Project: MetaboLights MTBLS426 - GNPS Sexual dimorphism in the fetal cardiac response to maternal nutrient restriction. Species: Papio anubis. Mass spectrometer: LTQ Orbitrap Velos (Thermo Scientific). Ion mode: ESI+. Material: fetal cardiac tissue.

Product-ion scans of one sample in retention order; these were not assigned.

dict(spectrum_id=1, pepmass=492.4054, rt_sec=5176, mz=np.array([270.3326,379.2779,386.4406,404.3322,415.1801,433.3426,434.4692,435.4267,436.4073,447.4763,451.0206,474.4773,475.4703,483.8465]), intensity=np.array([432,121,169,131,119,236,823,150,187,286,231,999,633,270]))

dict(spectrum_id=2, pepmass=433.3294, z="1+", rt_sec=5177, mz=np.array([85.1117,127.1171,141.1007,148.9743,275.2061,289.1892,293.1846,307.3013,320.9882,322.9383,373.2177,375.2999,415.4637,416.4800]), intensity=np.array([361,663,657,256,915,999,431,480,467,493,324,384,992,595]))

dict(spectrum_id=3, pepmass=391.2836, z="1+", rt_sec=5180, mz=np.array([113.1149,149.0055,167.0508,261.0101,279.1826,373.3890]), intensity=np.array([219,999,223,105,974,50]))

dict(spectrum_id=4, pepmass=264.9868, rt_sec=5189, mz=np.array([207.0028,221.9922,222.9765,223.9779,224.9787,247.9702,264.9865]), intensity=np.array([30,74,999,762,289,25,778]))

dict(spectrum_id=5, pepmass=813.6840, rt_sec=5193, mz=np.array([184.0419,557.6411,559.6891,630.8550,673.7074,726.1564,728.6132,753.7692,754.7828,755.7345,771.6905,795.8314,796.7079,805.1886]), intensity=np.array([999,35,32,30,109,31,30,71,219,192,154,351,69,34]))

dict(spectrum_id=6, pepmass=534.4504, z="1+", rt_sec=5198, mz=np.array([313.9129,381.2870,387.3959,449.2169,457.3098,474.3785,475.2701,476.3536,488.4565,489.4825,502.4110,516.5087,517.4771,525.1044]), intensity=np.array([109,102,159,99,101,471,263,399,196,146,104,999,755,111]))

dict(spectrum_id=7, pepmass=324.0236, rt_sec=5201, mz=np.array([179.0513,208.1288,224.2100,235.2258,264.1765,265.1392,266.0688,278.3392,282.1784,283.0471,288.3604,305.2654,306.3340,307.2637]), intensity=np.array([167,82,82,116,599,316,142,95,170,135,110,302,999,137]))

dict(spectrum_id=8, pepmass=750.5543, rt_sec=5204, mz=np.array([184.2265,361.3995,364.4031,387.4075,390.3136,392.4314,609.6843,626.7039,665.6271,707.6164,714.6810,732.0029,732.8105,733.8076]), intensity=np.array([66,253,309,156,999,78,91,947,103,109,62,75,205,69]))

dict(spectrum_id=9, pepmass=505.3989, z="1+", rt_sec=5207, mz=np.array([233.2512,295.1294,420.2420,423.2860,443.4265,445.4185,447.2605,463.4876,469.4794,477.5241,487.5135,488.4986,496.3791,497.2284]), intensity=np.array([79,77,85,74,176,209,247,74,73,77,999,291,87,305]))

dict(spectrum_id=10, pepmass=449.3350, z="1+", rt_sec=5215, mz=np.array([140.9892,141.9962,143.0859,289.2546,290.2564,291.2058,308.2675,309.3213,389.4034,391.2448,407.2843,420.1811,431.5262,432.3881]), intensity=np.array([534,385,167,223,199,607,199,189,357,345,156,173,999,276]))

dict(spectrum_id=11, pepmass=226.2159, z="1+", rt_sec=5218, mz=np.array([100.1059,140.9394,155.0902,166.0774,179.0061,180.1392,181.0508,183.1401,183.9563,185.0656,190.1619,193.2408,208.1433,209.2423]), intensity=np.array([105,307,60,874,55,305,184,48,129,148,87,54,999,297]))

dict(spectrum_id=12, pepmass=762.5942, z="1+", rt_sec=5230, mz=np.array([184.0232,185.0539,378.3026,551.3793,621.6996,638.6674,639.8139,702.7073,703.7329,704.7425,719.7424,743.7776,744.9224,745.7704]), intensity=np.array([999,94,48,32,75,64,41,56,64,49,121,58,118,143]))

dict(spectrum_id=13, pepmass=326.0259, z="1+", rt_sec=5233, mz=np.array([135.1031,194.1556,244.0210,253.2999,266.0635,267.1300,268.1076,283.2409,284.1776,291.3344,298.2886,307.3128,308.2950,309.1869]), intensity=np.array([59,74,61,74,999,200,202,85,133,107,93,143,433,238]))

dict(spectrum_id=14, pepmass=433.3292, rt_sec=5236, mz=np.array([98.0954,98.9837,116.8726,149.0231,179.0273,189.8643,193.2484,208.9534,210.9501,255.2302,320.9181,410.0010]), intensity=np.array([54,999,66,564,90,59,51,191,304,53,74,63]))

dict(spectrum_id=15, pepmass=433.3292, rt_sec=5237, mz=np.array([85.0790,127.0661,141.0237,149.0212,275.1035,289.0841,293.2630,321.0457,323.1126,373.2365,375.2662,397.4697,415.3911,416.4519]), intensity=np.array([505,678,812,299,999,529,387,528,333,206,547,159,782,552]))

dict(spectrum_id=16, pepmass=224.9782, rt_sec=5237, mz=np.array([108.9041,138.0003,151.1217,162.0006,164.9224,165.1012,166.9571,179.0270,183.1126,184.9670,196.9659,207.1489,207.9764,224.9787]), intensity=np.array([11,39,6,15,9,6,146,17,16,9,28,9,11,999]))

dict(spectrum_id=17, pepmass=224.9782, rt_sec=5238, mz=np.array([97.1159,123.0877,138.9440,142.1573,143.1099,151.1626,165.0701,179.1094,182.1089,183.1829,183.9901,189.1915,206.2647,207.1230]), intensity=np.array([48,61,64,53,76,111,68,600,54,112,375,57,61,999]))

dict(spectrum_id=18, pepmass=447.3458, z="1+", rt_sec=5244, mz=np.array([85.0573,99.0555,141.0497,148.9634,287.7959,289.1274,307.2125,431.2057]), intensity=np.array([257,207,864,72,32,999,390,22]))

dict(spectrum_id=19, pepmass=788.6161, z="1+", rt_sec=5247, mz=np.array([183.9838,184.9921,647.6732,728.9240,729.5912,730.6390,745.7171,769.9406,770.9368,771.7667]), intensity=np.array([999,71,34,35,336,24,42,27,74,44]))

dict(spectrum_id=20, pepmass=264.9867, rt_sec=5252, mz=np.array([207.0028,221.9926,222.9766,223.9780,224.9787,247.9715,264.9865]), intensity=np.array([31,77,999,737,299,26,714]))

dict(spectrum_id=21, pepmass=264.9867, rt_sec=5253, mz=np.array([123.1165,132.1516,133.1392,139.1695,149.0541,169.1508,180.8969,203.1485,205.1437,223.2016,229.2603,237.2643,246.2053,247.2710]), intensity=np.array([71,165,315,65,77,47,95,62,61,165,123,80,115,999]))

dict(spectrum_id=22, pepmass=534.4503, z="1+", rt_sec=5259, mz=np.array([175.0505,416.3209,422.6979,432.1534,449.3529,450.0787,472.5789,474.4580,475.4686,476.4707,498.6054,499.7236,516.5895,517.5090]), intensity=np.array([123,123,127,147,121,131,109,434,253,153,139,418,999,704]))

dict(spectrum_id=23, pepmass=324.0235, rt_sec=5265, mz=np.array([178.9916,183.8172,195.2017,196.1903,210.2114,263.8564,265.1051,266.2859,281.2990,282.2536,291.3625,303.3021,307.2824,315.1332]), intensity=np.array([130,171,105,105,99,999,503,104,280,170,164,130,245,122]))

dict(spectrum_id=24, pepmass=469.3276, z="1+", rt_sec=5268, mz=np.array([171.1564,209.1645,329.2315,330.1508,339.1282,409.3621,410.2665,411.4185,426.4811,430.9390,433.4344,450.5470,451.4424,452.4526]), intensity=np.array([85,39,999,88,60,255,114,41,48,33,69,137,507,473]))

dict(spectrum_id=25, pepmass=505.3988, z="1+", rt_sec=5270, mz=np.array([165.0822,343.2796,393.0323,417.2994,443.4576,445.4222,446.2299,447.3874,448.3510,463.4724,486.7213,487.5157,488.5196,497.1295]), intensity=np.array([58,53,73,141,55,194,75,228,51,111,55,999,206,121]))

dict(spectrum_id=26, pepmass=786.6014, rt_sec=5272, mz=np.array([183.9621,184.9949,645.6306,663.6859,701.3618,702.2571,726.7935,727.6851,728.7173,743.5844,751.1246,767.9661,768.9732]), intensity=np.array([999,30,62,21,45,22,47,98,24,51,22,39,71]))

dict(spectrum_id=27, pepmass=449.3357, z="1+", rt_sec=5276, mz=np.array([109.1001,138.0002,143.8441,149.0227,150.0260,155.1797,179.0272,223.7413,233.8967,306.8926,351.6837,416.9000]), intensity=np.array([476,546,300,425,811,304,999,378,316,293,322,326]))

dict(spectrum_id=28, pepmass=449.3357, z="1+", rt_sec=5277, mz=np.array([141.1214,142.0401,143.1467,289.3108,290.2046,291.2532,308.2207,309.2664,367.1501,389.2431,391.1936,413.4939,431.4490,440.7585]), intensity=np.array([532,330,150,151,728,475,174,224,156,579,394,172,999,149]))

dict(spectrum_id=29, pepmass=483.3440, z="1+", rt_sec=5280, mz=np.array([297.1871,301.1668,329.3846,343.2774,344.3614,398.1758,422.7701,423.4292,424.2875,425.4534,441.1638,465.4419,466.5580,475.2637]), intensity=np.array([94,132,122,156,93,107,95,306,139,325,91,999,712,232]))

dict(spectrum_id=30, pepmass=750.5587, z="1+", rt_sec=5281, mz=np.array([184.0574,361.3334,364.3550,387.2984,390.2726,392.3614,609.6692,626.6821,666.1602,691.1791,692.6962,707.1730,707.7941,732.7337]), intensity=np.array([56,257,307,224,999,159,158,790,62,71,66,113,163,421]))

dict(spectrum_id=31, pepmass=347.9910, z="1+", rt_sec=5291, mz=np.array([95.0856,112.0755,133.9932,154.1235,189.2323]), intensity=np.array([726,999,462,553,459]))

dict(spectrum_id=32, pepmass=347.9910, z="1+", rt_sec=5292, mz=np.array([137.1621,193.1589,195.1310,264.2674,275.3341,278.2509,289.2624,289.8875,291.2297,303.2322,305.3542,306.9143,331.3667,332.2746]), intensity=np.array([89,70,327,81,114,116,291,63,124,70,104,82,999,248]))

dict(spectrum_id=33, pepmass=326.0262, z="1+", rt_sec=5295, mz=np.array([154.1469,167.0878,193.1584,237.1731,265.2835,266.1608,267.1433,269.1227,283.1627,284.1472,285.0615,298.3602,308.2933,309.1715]), intensity=np.array([83,105,88,93,255,999,316,185,86,145,185,96,758,193]))

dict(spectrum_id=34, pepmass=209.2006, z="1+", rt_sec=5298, mz=np.array([121.1274,123.0546,135.1396,137.0930,149.1577,163.1573,165.1308,166.1338,167.0616,177.1087,181.1275,186.0179,191.1534,192.0457]), intensity=np.array([42,42,122,44,226,248,107,125,84,86,64,40,999,113]))

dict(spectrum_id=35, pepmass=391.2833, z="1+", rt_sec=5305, mz=np.array([71.0708,113.0722,148.9687,166.9982,260.0670,261.2147,279.1375]), intensity=np.array([118,228,999,195,33,111,883]))

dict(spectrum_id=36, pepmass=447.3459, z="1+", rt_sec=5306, mz=np.array([85.0265,99.0348,141.0654,148.9666,289.1247,307.2221,431.2208]), intensity=np.array([241,193,765,75,999,361,31]))

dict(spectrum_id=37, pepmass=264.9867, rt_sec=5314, mz=np.array([207.0027,221.9923,222.9765,223.9779,224.9787,247.2409,247.9714,264.9865]), intensity=np.array([21,89,999,741,306,21,27,743]))

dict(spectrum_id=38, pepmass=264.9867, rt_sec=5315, mz=np.array([81.0445,132.1259,133.1659,151.1841,159.1075,165.1464,191.1168,205.1669,207.0096,209.1137,223.0048,246.2311,247.1769,248.0302]), intensity=np.array([60,270,269,69,108,78,118,197,104,75,131,183,999,122]))

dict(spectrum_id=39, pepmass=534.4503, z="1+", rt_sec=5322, mz=np.array([322.2291,359.1948,391.2297,433.1985,449.1953,452.3552,461.3186,473.6589,474.5140,475.3598,476.4207,516.4868,517.4658,525.4348]), intensity=np.array([115,114,153,133,217,173,103,152,329,276,294,999,795,115]))

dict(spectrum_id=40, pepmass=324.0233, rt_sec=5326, mz=np.array([179.0462,180.0469,184.1631,242.2234,246.1189,259.1967,261.1437,263.1292,264.1178,265.0862,266.1102,280.2076,305.3517,306.3207]), intensity=np.array([91,116,90,80,95,89,125,187,667,419,179,96,541,999]))

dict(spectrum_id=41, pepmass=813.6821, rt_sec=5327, mz=np.array([184.0435,528.5095,557.6370,630.8397,672.7113,673.7931,728.6665,729.8753,753.8037,754.6564,755.8192,769.8011,771.8322,795.9224]), intensity=np.array([999,48,32,37,40,88,38,32,80,207,155,42,234,372]))

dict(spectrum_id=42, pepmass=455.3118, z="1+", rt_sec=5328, mz=np.array([241.0773,329.3004,348.9937,370.2370,371.2559,373.2131,381.3876,395.3767,397.2762,411.2897,413.2859,437.4500,438.5285,446.6867]), intensity=np.array([104,241,177,264,235,113,273,519,257,146,121,999,585,116]))

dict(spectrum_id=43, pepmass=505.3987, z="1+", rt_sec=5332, mz=np.array([179.0987,223.0329,319.2133,320.8878,409.7328,419.9753,421.4262,445.3510,447.2571,459.6523,486.4826,487.4919,488.3925,497.3232]), intensity=np.array([102,83,102,74,69,119,75,378,248,222,110,999,279,391]))

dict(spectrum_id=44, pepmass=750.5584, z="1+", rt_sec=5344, mz=np.array([184.1017,361.4127,366.4512,387.3163,390.4315,392.4210,609.7547,626.7975,665.4396,690.7536,693.1974,707.7460,732.7845,733.8054]), intensity=np.array([111,300,66,188,999,92,71,695,77,182,87,86,312,84]))

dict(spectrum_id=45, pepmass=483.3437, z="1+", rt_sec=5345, mz=np.array([171.0610,301.3247,329.3244,343.2908,399.1718,422.7227,423.4508,424.6876,425.3828,440.3605,464.6836,465.5437,466.5531,475.0930]), intensity=np.array([200,135,171,151,114,109,619,119,229,133,296,999,656,150]))

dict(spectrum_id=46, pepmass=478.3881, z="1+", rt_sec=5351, mz=np.array([306.1744,337.4048,344.2183,391.3261,393.2161,411.4545,418.3948,419.3689,420.3432,434.1709,435.4915,443.4408,460.5100,461.5498]), intensity=np.array([172,191,125,162,323,121,230,461,343,140,294,146,999,692]))

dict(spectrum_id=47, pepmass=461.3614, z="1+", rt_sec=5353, mz=np.array([85.0859,99.1135,141.1016,149.0079,155.1595,289.3157,303.2846,307.2896,321.3501,401.2263,403.3676,405.3067,442.7795,443.4269]), intensity=np.array([245,450,568,215,845,999,880,384,293,378,505,144,130,924]))

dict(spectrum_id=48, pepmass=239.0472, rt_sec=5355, mz=np.array([109.1134,133.0840,137.1491,138.1056,177.1420,178.1132,179.0551,193.2377,197.1128,211.2586,219.2432,220.1719,221.1898,222.0868]), intensity=np.array([90,139,119,75,35,47,999,192,182,66,40,87,538,63]))

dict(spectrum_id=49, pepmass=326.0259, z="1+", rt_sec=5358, mz=np.array([177.1052,200.1687,225.1669,266.1285,267.1291,268.1298,280.3335,283.0274,284.2076,285.1010,289.2688,307.2632,308.2675,309.1508]), intensity=np.array([100,108,138,999,409,186,156,93,214,112,136,462,889,239]))

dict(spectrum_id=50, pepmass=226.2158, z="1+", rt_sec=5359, mz=np.array([94.0747,122.9272,123.9720,136.0937,138.1130,155.1860,166.1771,167.0901,178.8199,179.8915,181.0422,198.1801,208.1985,209.1642]), intensity=np.array([195,391,89,85,123,159,990,382,94,299,93,119,999,374]))

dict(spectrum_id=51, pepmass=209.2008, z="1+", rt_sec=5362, mz=np.array([83.1155,86.0675,100.1291,123.0333,126.0578,149.1439,151.1499,152.1227,167.9887,173.1891,191.1711,191.9512]), intensity=np.array([67,26,177,75,70,411,152,49,60,70,999,50]))

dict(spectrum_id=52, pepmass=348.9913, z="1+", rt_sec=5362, mz=np.array([107.0866,109.9956,112.0753,123.0802,196.1643,252.7576]), intensity=np.array([509,555,782,999,574,601]))

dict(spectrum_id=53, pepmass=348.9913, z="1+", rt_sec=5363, mz=np.array([123.1097,169.0992,179.1514,272.2886,273.1196,289.3512,291.2043,303.2808,304.1153,305.3207,307.1111,330.2920,331.3443,332.3907]), intensity=np.array([236,193,138,155,286,392,335,361,167,275,548,483,999,146]))

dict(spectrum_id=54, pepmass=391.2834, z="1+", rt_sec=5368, mz=np.array([71.0764,113.1046,148.9248,166.9605,260.9871,279.1336,373.3412]), intensity=np.array([95,248,999,233,116,910,39]))

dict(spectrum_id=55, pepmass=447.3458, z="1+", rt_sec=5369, mz=np.array([85.0200,99.0446,141.0373,148.9122,287.9142,289.0950,307.1657,429.2876,431.1770]), intensity=np.array([261,222,854,90,39,999,339,48,25]))

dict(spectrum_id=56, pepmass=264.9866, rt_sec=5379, mz=np.array([221.9924,222.9765,223.9779,224.9786,264.9865]), intensity=np.array([52,999,734,271,279]))

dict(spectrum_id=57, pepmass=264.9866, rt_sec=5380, mz=np.array([95.0585,97.1268,132.1339,133.1620,137.1341,149.0119,175.1810,181.2063,187.0253,191.2095,205.1470,223.2504,246.2254,247.2664]), intensity=np.array([73,73,206,132,113,138,93,107,75,121,185,163,87,999]))

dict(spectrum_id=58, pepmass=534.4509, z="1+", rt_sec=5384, mz=np.array([439.3476,449.2492,452.3632,474.2381,475.0814,476.2363,477.3095,488.3269,498.6545,499.5862,506.5316,517.4773,525.5266,526.2279]), intensity=np.array([185,186,266,290,447,754,232,230,353,283,191,999,298,276]))

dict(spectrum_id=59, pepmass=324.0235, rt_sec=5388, mz=np.array([123.1436,179.0964,184.8706,210.1588,245.8260,263.3046,264.2120,265.1383,266.2760,280.1608,281.2319,282.0493,305.3465,307.3642]), intensity=np.array([240,339,215,253,232,315,937,807,201,646,259,501,999,208]))

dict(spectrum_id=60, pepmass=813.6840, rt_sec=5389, mz=np.array([183.9745,529.4837,557.6313,559.7186,673.6738,728.5727,753.3327,754.5012,755.5916,756.6738,770.8992,771.6566,795.7604,796.7619]), intensity=np.array([999,41,77,47,204,50,44,204,204,42,48,195,324,58]))

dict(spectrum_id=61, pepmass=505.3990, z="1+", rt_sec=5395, mz=np.array([163.1603,220.1053,311.3076,335.6794,367.3334,417.3662,423.3427,445.4181,446.3158,447.3812,461.4166,488.4545,496.4343,497.0967]), intensity=np.array([149,153,208,282,141,210,316,999,238,469,158,798,190,556]))

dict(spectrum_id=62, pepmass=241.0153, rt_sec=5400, mz=np.array([86.1081,94.9166,100.1250,154.1907,172.9709,181.0574,181.9455,183.0330,187.1235,194.1988,196.1861,200.0330,205.2475,223.1753]), intensity=np.array([156,55,96,53,66,898,999,138,55,56,44,77,92,746]))
